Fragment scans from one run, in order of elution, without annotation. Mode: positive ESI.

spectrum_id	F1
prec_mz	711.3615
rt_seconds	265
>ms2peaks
428.2135 : 999
229.1537 : 485
230.1153 : 363
245.1145 : 240
434.2178 : 224
229.1205 : 220
447.2452 : 214
369.2455 : 210
498.2520 : 202
617.3311 : 192
470.2456 : 190
209.0916 : 186
344.1892 : 183
708.3633 : 171
674.3340 : 169
263.1357 : 163
420.2068 : 161
481.2708 : 159
//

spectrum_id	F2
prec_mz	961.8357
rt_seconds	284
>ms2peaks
344.1784 : 999
345.1809 : 359
887.4304 : 265
583.3225 : 255
584.3276 : 225
245.1134 : 195
439.3509 : 195
926.5048 : 191
653.3830 : 170
807.7939 : 169
888.4330 : 159
652.4354 : 144
538.3124 : 140
571.3063 : 138
399.1956 : 130
457.3753 : 130
585.3374 : 130
346.1797 : 126
//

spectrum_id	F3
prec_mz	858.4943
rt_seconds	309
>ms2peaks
473.2748 : 999
474.2737 : 283
848.4505 : 192
171.1505 : 190
309.1662 : 158
630.3686 : 156
284.1122 : 149
409.2525 : 145
466.3578 : 140
507.1647 : 134
308.1882 : 132
309.2011 : 129
672.9722 : 129
195.1083 : 127
580.3093 : 127
489.5997 : 125
511.2064 : 125
692.1665 : 125
//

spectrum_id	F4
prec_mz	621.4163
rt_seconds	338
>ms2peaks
621.4161 : 999
402.4791 : 164
437.9992 : 142
527.0348 : 135
535.8290 : 135
539.9957 : 135
532.0256 : 133
534.2427 : 133
436.0211 : 127
460.8521 : 125
223.0495 : 121
257.0280 : 121
618.2557 : 119
305.0336 : 117
400.1215 : 117
425.0040 : 117
288.9199 : 114
311.9539 : 114
//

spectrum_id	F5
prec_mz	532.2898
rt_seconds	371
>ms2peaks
437.1938 : 999
438.1963 : 444
119.0855 : 176
118.0876 : 152
439.2033 : 123
148.0631 : 79
440.1995 : 66
436.2407 : 59
227.0400 : 57
267.9625 : 56
316.9991 : 54
181.0134 : 53
223.2309 : 50
115.0975 : 50
116.0678 : 50
127.0838 : 49
209.1211 : 48
91.0526 : 46
//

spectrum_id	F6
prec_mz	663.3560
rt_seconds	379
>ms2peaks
663.3547 : 999
135.0808 : 161
563.1163 : 155
229.1266 : 146
543.1113 : 146
495.2577 : 143
571.2167 : 143
303.2624 : 137
410.0889 : 137
497.0035 : 134
120.0855 : 128
439.2155 : 121
525.0475 : 121
330.9496 : 119
454.9059 : 119
87.0478 : 112
148.0800 : 112
188.1433 : 112
//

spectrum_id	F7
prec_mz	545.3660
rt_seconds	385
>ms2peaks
545.3679 : 999
102.9954 : 173
374.9691 : 144
354.2752 : 141
379.1922 : 139
503.3164 : 139
201.0279 : 135
123.0775 : 128
235.0928 : 125
310.1626 : 116
359.9365 : 116
475.1996 : 114
504.3472 : 112
229.1656 : 107
279.0745 : 107
340.8668 : 105
452.3187 : 103
326.0637 : 100
//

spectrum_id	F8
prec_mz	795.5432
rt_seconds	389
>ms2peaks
795.5418 : 999
376.1091 : 121
666.1176 : 116
197.1346 : 111
388.8648 : 109
579.3168 : 101
721.2451 : 99
438.2115 : 94
131.0357 : 92
164.9865 : 90
518.1323 : 90
365.2320 : 89
377.1700 : 89
512.7929 : 89
710.9939 : 89
233.1824 : 87
671.0522 : 87
791.8888 : 85
//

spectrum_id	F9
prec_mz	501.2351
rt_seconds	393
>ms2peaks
335.1531 : 999
409.1901 : 725
353.1605 : 716
317.1419 : 237
336.1575 : 222
410.1897 : 189
411.1961 : 142
164.9814 : 141
113.0674 : 133
183.9510 : 133
241.1449 : 133
164.9278 : 122
399.2511 : 120
354.1696 : 118
449.1486 : 115
322.9978 : 105
323.1801 : 105
226.1568 : 104
//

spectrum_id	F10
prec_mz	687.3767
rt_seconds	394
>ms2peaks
409.1874 : 999
410.1919 : 395
353.1649 : 390
335.1525 : 337
595.3416 : 187
596.3495 : 183
411.1875 : 159
317.1426 : 122
319.1319 : 120
409.2542 : 119
289.0990 : 115
280.1212 : 112
133.0838 : 110
318.1345 : 110
410.2413 : 108
199.1661 : 101
498.1158 : 100
539.2720 : 100
//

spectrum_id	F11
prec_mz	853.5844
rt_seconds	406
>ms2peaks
853.5839 : 999
442.9605 : 192
283.1107 : 190
545.7225 : 171
155.0670 : 166
683.0949 : 166
145.0931 : 163
277.0524 : 158
375.1654 : 158
716.6830 : 144
482.9051 : 142
501.3115 : 139
258.9217 : 136
450.8697 : 128
378.2483 : 125
580.0832 : 123
115.0782 : 120
551.5010 : 120
//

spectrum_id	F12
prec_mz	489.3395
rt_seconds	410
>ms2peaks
489.3395 : 999
234.1518 : 171
394.0567 : 166
397.9137 : 166
315.1997 : 152
437.1843 : 150
161.0121 : 146
247.0242 : 143
143.0528 : 137
200.0762 : 137
226.1121 : 130
257.1141 : 118
321.0822 : 118
193.8243 : 116
175.0348 : 112
253.0154 : 112
305.0892 : 109
244.8699 : 107
//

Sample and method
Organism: Staphylococcus aureus
Mass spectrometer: maXis
Preparation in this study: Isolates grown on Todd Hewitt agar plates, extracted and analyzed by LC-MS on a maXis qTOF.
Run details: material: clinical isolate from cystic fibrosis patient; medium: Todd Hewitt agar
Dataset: CF Strains Todd Hewitt Agar
Keywords: Cystic fibrosis, bacterial isolates
MassIVE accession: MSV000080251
